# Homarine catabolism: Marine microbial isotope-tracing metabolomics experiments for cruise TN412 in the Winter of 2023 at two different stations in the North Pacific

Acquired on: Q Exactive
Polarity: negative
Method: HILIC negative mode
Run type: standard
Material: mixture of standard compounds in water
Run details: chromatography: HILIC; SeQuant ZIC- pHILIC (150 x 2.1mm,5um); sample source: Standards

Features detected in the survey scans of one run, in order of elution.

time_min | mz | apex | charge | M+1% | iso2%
0.16 | 175.098 | 8.7e4 | - | - | -
0.16 | 103.029 | 8.6e4 | - | - | -
0.16 | 227.069 | 8.3e4 | - | - | -
0.16 | 68.024 | 7.5e4 | - | - | -
0.16 | 240.089 | 7.3e4 | - | - | -
0.16 | 226.110 | 7.1e4 | - | - | -
0.16 | 110.037 | 6.9e4 | - | - | -
0.16 | 95.979 | 5.3e4 | - | - | -
0.16 | 240.100 | 5.1e4 | - | - | -
0.17 | 61.017 | 4.4e5 | - | - | -
0.17 | 272.922 | 2.3e5 | - | - | -
0.17 | 148.070 | 8.6e4 | - | - | -
0.17 | 368.384 | 7.9e4 | - | - | -
0.17 | 202.952 | 7.3e4 | - | - | -
0.17 | 526.829 | 5.1e4 | - | - | -
0.19 | 685.776 | 1.2e5 | - | - | -
0.19 | 229.084 | 1.1e5 | - | - | -
0.19 | 312.012 | 8.6e4 | - | - | -
0.19 | 441.864 | 5.7e4 | - | - | -
0.21 | 155.036 | 1.8e5 | - | - | -
0.21 | 146.054 | 1.4e5 | - | - | -
0.21 | 137.082 | 5.3e4 | - | - | -
0.22 | 123.067 | 2.5e5 | - | - | -
0.22 | 96.044 | 1.3e5 | - | - | -
0.22 | 176.094 | 1.3e5 | - | - | -
0.22 | 172.070 | 1.0e5 | - | - | -
0.22 | 242.105 | 8.7e4 | - | - | -
0.22 | 188.082 | 6.3e4 | - | - | -
0.22 | 146.024 | 5.7e4 | - | - | -
0.22 | 97.051 | 5.1e4 | - | - | -
0.24 | 61.115 | 1.8e5 | - | - | -
0.24 | 181.051 | 5.2e4 | - | - | -
0.25 | 145.983 | 3.0e5 | - | - | -
0.25 | 126.030 | 7.2e4 | - | - | -
0.25 | 266.116 | 7.2e4 | - | - | -
0.25 | 231.100 | 5.3e4 | - | - | -
0.25 | 129.091 | 5.1e4 | - | - | -
0.25 | 220.084 | 4.9e4 | - | - | -
0.27 | 115.014 | 6.8e4 | - | - | -
0.27 | 153.030 | 6.4e4 | - | - | -
0.29 | 102.055 | 9.1e4 | - | - | -
0.29 | 121.029 | 7.4e4 | - | - | -
0.29 | 135.075 | 5.0e4 | - | - | -
0.30 | 146.046 | 1.3e5 | - | - | -
0.30 | 252.101 | 9.5e4 | - | - | -
0.30 | 147.075 | 7.5e4 | - | - | -
0.30 | 120.043 | 5.3e4 | - | - | -
0.32 | 336.889 | 6.0e4 | - | - | -
0.32 | 227.057 | 5.9e4 | - | - | -
0.35 | 61.001 | 4.4e5 | - | - | -
0.36 | 336.328 | 1.0e5 | - | - | -
0.36 | 63.999 | 8.7e4 | - | - | -
0.38 | 134.046 | 5.1e4 | - | - | -
0.40 | 206.046 | 9.2e4 | - | - | -
0.40 | 246.930 | 6.7e4 | - | - | -
0.40 | 272.019 | 6.1e4 | - | - | -
0.41 | 107.060 | 1.1e5 | - | - | -
0.41 | 187.081 | 9.6e4 | - | - | -
0.41 | 214.109 | 7.3e4 | - | - | -
0.41 | 170.072 | 6.7e4 | - | - | -
0.41 | 278.116 | 6.4e4 | - | - | -
0.41 | 126.066 | 6.0e4 | - | - | -
0.41 | 192.089 | 5.9e4 | - | - | -
0.41 | 203.057 | 5.5e4 | - | - | -
0.41 | 96.032 | 5.0e4 | - | - | -
0.44 | 203.093 | 2.1e5 | - | - | -
0.44 | 61.998 | 1.6e5 | - | - | -
0.44 | 182.047 | 1.4e5 | - | - | -
0.44 | 217.084 | 6.3e4 | - | - | -
0.44 | 207.088 | 5.9e4 | - | - | -
0.44 | 162.030 | 5.7e4 | - | - | -
0.44 | 227.051 | 5.2e4 | - | - | -
0.46 | 117.020 | 1.5e5 | - | - | -
0.46 | 211.073 | 1.5e5 | - | - | -
0.46 | 119.043 | 7.8e4 | - | - | -
0.46 | 125.054 | 5.9e4 | - | - | -
0.47 | 148.062 | 2.0e5 | - | - | -
0.47 | 237.089 | 1.6e5 | - | - | -
0.47 | 266.116 | 9.1e4 | - | - | -
0.47 | 157.011 | 6.2e4 | - | - | -
0.47 | 144.043 | 5.8e4 | - | - | -
0.47 | 218.068 | 5.4e4 | - | - | -
0.47 | 95.979 | 5.1e4 | - | - | -
0.47 | 174.086 | 5.1e4 | - | - | -
0.47 | 61.037 | 5.1e4 | - | - | -
0.49 | 61.017 | 2.4e5 | - | - | -
0.50 | 453.851 | 6.4e4 | - | - | -
0.58 | 61.004 | 8.2e4 | - | - | -
0.58 | 377.983 | 7.8e4 | - | - | -
0.60 | 149.035 | 6.1e4 | - | - | -
0.60 | 128.034 | 5.6e4 | - | - | -
0.63 | 123.038 | 5.2e4 | - | - | -
0.65 | 146.035 | 2.9e5 | - | - | -
0.65 | 158.046 | 2.6e5 | - | - | -
0.65 | 84.044 | 2.5e5 | - | - | -
0.65 | 95.060 | 1.8e5 | - | - | -
0.65 | 140.046 | 1.3e5 | - | - | -
0.65 | 243.100 | 1.3e5 | - | - | -
0.65 | 123.030 | 8.0e4 | - | - | -
0.65 | 115.014 | 7.9e4 | - | - | -
0.65 | 177.041 | 7.7e4 | - | - | -
0.65 | 205.109 | 7.0e4 | - | - | -
0.65 | 226.073 | 6.3e4 | - | - | -
0.65 | 214.109 | 6.1e4 | - | - | -
0.65 | 226.085 | 5.7e4 | - | - | -
0.65 | 206.068 | 5.0e4 | - | - | -
0.66 | 190.073 | 2.9e5 | - | - | -
0.66 | 164.082 | 2.3e5 | - | - | -
0.66 | 108.039 | 2.2e5 | - | - | -
0.66 | 117.045 | 1.9e5 | - | - | -
0.66 | 125.071 | 1.7e5 | - | - | -
0.66 | 239.105 | 1.6e5 | - | - | -
0.66 | 227.105 | 1.4e5 | - | - | -
0.66 | 255.100 | 1.2e5 | - | - | -
0.66 | 158.055 | 1.1e5 | - | - | -
0.66 | 64.018 | 1.0e5 | - | - | -
0.66 | 139.062 | 1.0e5 | - | - | -
0.66 | 180.077 | 9.0e4 | - | - | -
0.66 | 83.032 | 8.5e4 | - | - | -
0.66 | 170.072 | 8.2e4 | - | - | -
0.66 | 69.016 | 7.4e4 | - | - | -
0.66 | 181.051 | 7.1e4 | - | - | -
0.66 | 168.077 | 7.0e4 | - | - | -
0.66 | 269.116 | 6.8e4 | - | - | -
0.66 | 199.098 | 6.5e4 | - | - | -
0.66 | 145.059 | 6.4e4 | - | - | -
0.66 | 160.087 | 6.4e4 | - | - | -
0.66 | 219.088 | 6.1e4 | - | - | -
0.66 | 173.058 | 5.8e4 | - | - | -
0.66 | 106.020 | 5.5e4 | - | - | -
0.66 | 162.030 | 5.0e4 | - | - | -
0.66 | 165.041 | 4.9e4 | - | - | -
0.68 | 61.001 | 3.6e5 | - | - | -
0.68 | 90.034 | 4.9e4 | - | - | -
0.71 | 213.074 | 1.6e5 | - | - | -
0.71 | 121.028 | 5.8e4 | - | - | -
0.71 | 140.965 | 5.7e4 | - | - | -
0.74 | 94.004 | 1.5e5 | - | - | -
0.74 | 187.098 | 1.0e5 | - | - | -
0.74 | 64.005 | 9.1e4 | - | - | -
0.74 | 80.024 | 9.1e4 | - | - | -
0.74 | 184.007 | 7.7e4 | - | - | -
0.74 | 112.059 | 6.9e4 | - | - | -
0.74 | 84.021 | 6.4e4 | - | - | -
0.75 | 174.078 | 2.8e5 | - | - | -
0.75 | 210.078 | 2.5e5 | - | - | -
0.75 | 124.059 | 8.2e4 | - | - | -
0.75 | 251.105 | 8.2e4 | - | - | -
0.75 | 257.116 | 7.1e4 | - | - | -
0.75 | 116.034 | 7.1e4 | - | - | -
0.75 | 232.084 | 6.9e4 | - | - | -
0.75 | 105.982 | 6.4e4 | - | - | -
0.75 | 240.100 | 6.4e4 | - | - | -
0.75 | 154.087 | 5.6e4 | - | - | -
0.77 | 185.046 | 7.0e4 | - | - | -
0.77 | 215.105 | 6.6e4 | - | - | -
0.77 | 121.028 | 6.4e4 | - | - | -
0.77 | 264.101 | 5.7e4 | - | - | -
0.77 | 217.073 | 5.1e4 | - | - | -
0.77 | 241.121 | 4.9e4 | - | - | -
0.80 | 141.066 | 8.3e4 | - | - | -
0.80 | 96.019 | 6.8e4 | - | - | -
0.80 | 93.020 | 5.7e4 | - | - | -
0.80 | 61.027 | 5.7e4 | - | - | -
0.80 | 106.016 | 5.3e4 | - | - | -
0.80 | 212.017 | 4.9e4 | - | - | -
0.81 | 207.088 | 7.1e4 | - | - | -
0.81 | 282.111 | 5.7e4 | - | - | -
0.81 | 61.037 | 5.3e4 | - | - | -
0.81 | 240.089 | 5.3e4 | - | - | -
0.84 | 114.935 | 6.5e4 | - | - | -
0.89 | 129.091 | 8.0e4 | - | - | -
0.89 | 134.894 | 6.2e4 | - | - | -
0.89 | 377.983 | 5.6e4 | - | - | -
0.89 | 120.043 | 5.5e4 | - | - | -
0.89 | 128.034 | 5.5e4 | - | - | -
0.91 | 665.780 | 5.2e4 | - | - | -
0.92 | 117.091 | 7.5e4 | - | - | -
0.92 | 199.098 | 5.7e4 | - | - | -
0.94 | 61.017 | 3.4e5 | - | - | -
0.96 | 213.074 | 1.6e5 | - | - | -
0.96 | 61.027 | 9.2e4 | - | - | -
0.96 | 115.039 | 6.3e4 | - | - | -
0.97 | 68.024 | 7.6e4 | - | - | -
1.00 | 632.794 | 5.4e4 | - | - | -
1.02 | 61.027 | 5.5e4 | - | - | -
1.03 | 178.081 | 5.4e4 | - | - | -
1.05 | 137.035 | 2.2e5 | - | - | -
1.05 | 204.089 | 2.0e5 | - | - | -
1.05 | 137.046 | 1.7e5 | - | - | -
1.05 | 93.045 | 1.7e5 | - | - | -
1.05 | 131.060 | 8.6e4 | - | - | -
1.05 | 240.089 | 7.4e4 | - | - | -
1.05 | 226.110 | 6.8e4 | - | - | -
1.05 | 174.086 | 6.4e4 | - | - | -
1.05 | 163.070 | 6.2e4 | - | - | -
1.05 | 173.057 | 5.9e4 | - | - | -
1.05 | 149.035 | 5.7e4 | - | - | -
1.05 | 168.077 | 5.6e4 | - | - | -
1.05 | 144.043 | 5.5e4 | - | - | -
